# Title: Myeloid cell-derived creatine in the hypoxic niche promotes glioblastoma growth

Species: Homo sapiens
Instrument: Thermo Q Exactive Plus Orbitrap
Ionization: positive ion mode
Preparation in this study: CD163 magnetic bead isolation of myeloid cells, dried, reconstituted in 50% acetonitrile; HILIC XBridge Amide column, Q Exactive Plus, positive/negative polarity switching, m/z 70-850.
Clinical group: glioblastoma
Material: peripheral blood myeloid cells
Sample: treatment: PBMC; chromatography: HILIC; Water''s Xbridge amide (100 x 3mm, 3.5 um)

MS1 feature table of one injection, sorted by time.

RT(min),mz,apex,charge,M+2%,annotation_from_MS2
14.66,81.0447,2.0e6,-,-,
14.70,79.9897,1.5e6,-,-,
14.83,81.0448,1.9e6,-,-,
14.83,116.0706,1.0e6,-,-,
14.90,95.0604,4.8e5,-,-,
14.97,79.9897,1.4e6,-,-,
15.03,114.0662,1.1e6,-,-,
15.03,116.0706,1.1e6,-,-,C5H10NO2+
15.03,123.0553,7.4e5,-,-,C6H6N2O [M+H]+
15.10,95.0604,4.6e5,-,-,C5H7N2+
15.17,79.9897,1.4e6,-,-,
15.17,64.0160,9.9e5,-,-,
15.20,146.1652,1.5e6,-,-,spermidine; C7H19N3 [M+H]+
15.27,95.0604,4.5e5,-,-,C5H7N2+
15.30,81.0447,1.9e6,-,-,
15.37,79.9897,1.4e6,-,-,
15.40,83.0603,6.0e6,-,-,
15.40,64.0160,1.1e6,-,-,
15.44,114.0662,1.1e6,-,-,
15.44,95.0604,4.6e5,-,-,C5H7N2+
15.54,114.0662,1.1e6,-,-,
15.54,184.0733,5.7e5,-,-,C5H15NO4P [M]+
15.57,116.0706,1.1e6,-,-,C5H10NO2+
15.64,81.0448,1.6e6,-,-,
15.64,123.0553,6.9e5,-,-,
15.84,83.0604,5.6e6,-,-,
15.91,81.0447,2.0e6,-,-,
15.91,95.0604,4.5e5,-,-,C5H7N2+
15.94,83.0604,6.2e6,-,-,
15.94,114.0662,1.2e6,-,-,
15.94,116.0706,1.1e6,-,-,C5H10NO2+
15.97,79.9898,1.4e6,-,-,
16.21,123.0553,7.5e5,-,-,C6H6N2O [M+H]+
16.24,60.0447,4.6e5,-,-,
16.28,146.1652,3.0e6,-,-,spermidine; C7H19N3 [M+H]+
16.28,116.0706,1.1e6,-,-,
16.28,434.3124,7.2e5,1,4,
16.34,79.9897,1.5e6,-,-,
16.34,64.0160,1.1e6,-,-,
16.38,123.0553,7.1e5,-,-,C6H6N2O [M+H]+
16.41,146.1651,2.8e6,-,-,spermidine; C7H19N3 [M+H]+
16.51,83.0603,5.6e6,-,-,
16.51,79.9897,1.5e6,-,-,
16.58,123.0553,7.5e5,-,-,
16.61,81.0447,1.7e6,-,-,
16.68,146.1652,3.0e6,-,-,spermidine; C7H19N3 [M+H]+
16.68,116.0706,1.1e6,-,-,
16.81,64.0160,8.2e5,-,-,
16.85,81.0448,1.7e6,-,-,
16.85,79.9897,1.4e6,-,-,
17.01,114.0662,1.0e6,-,-,
17.08,146.1651,3.6e6,-,-,spermidine; C7H19N3 [M+H]+
17.11,81.0447,1.7e6,-,-,
17.11,64.0160,8.6e5,-,-,
17.11,60.0446,4.7e5,-,-,
17.25,83.0603,5.3e6,-,-,
17.31,123.0553,7.3e5,-,-,C6H7N2O+
17.35,79.9897,1.3e6,-,-,
17.35,116.0706,1.1e6,-,-,C5H10NO2+
17.38,64.0160,7.8e5,-,-,
17.55,114.0662,9.9e5,-,-,
17.68,116.0706,1.1e6,-,-,C5H10NO2+
17.71,123.0552,7.4e5,-,-,C6H7N2O+
17.75,83.0604,4.8e6,-,-,
17.85,83.0603,5.5e6,-,-,
17.85,79.9897,1.3e6,-,-,
17.85,60.0446,5.5e5,-,-,
18.01,64.0159,8.0e5,-,-,
18.05,81.0447,1.7e6,-,-,
18.05,79.9897,1.3e6,-,-,
18.18,79.9897,1.4e6,-,-,
18.21,81.0447,1.7e6,-,-,
18.35,81.0447,1.8e6,-,-,
18.38,60.0446,5.0e5,-,-,
18.41,146.1651,5.1e6,1,-,spermidine; C7H19N3 [M+H]+
18.41,136.0618,6.3e5,-,-,C5H6N5+
18.45,123.0553,7.9e5,-,-,
18.48,64.0160,8.8e5,-,-,
18.55,123.0553,6.5e5,-,-,
18.65,64.0160,9.6e5,-,-,
18.68,116.0706,9.5e5,-,-,
18.71,114.0662,7.8e5,-,-,
18.75,64.0160,9.3e5,-,-,
18.81,83.0604,7.7e6,-,-,
18.81,123.0553,6.3e5,-,-,C6H7N2O+
18.85,146.1652,4.9e6,-,-,spermidine; C7H19N3 [M+H]+
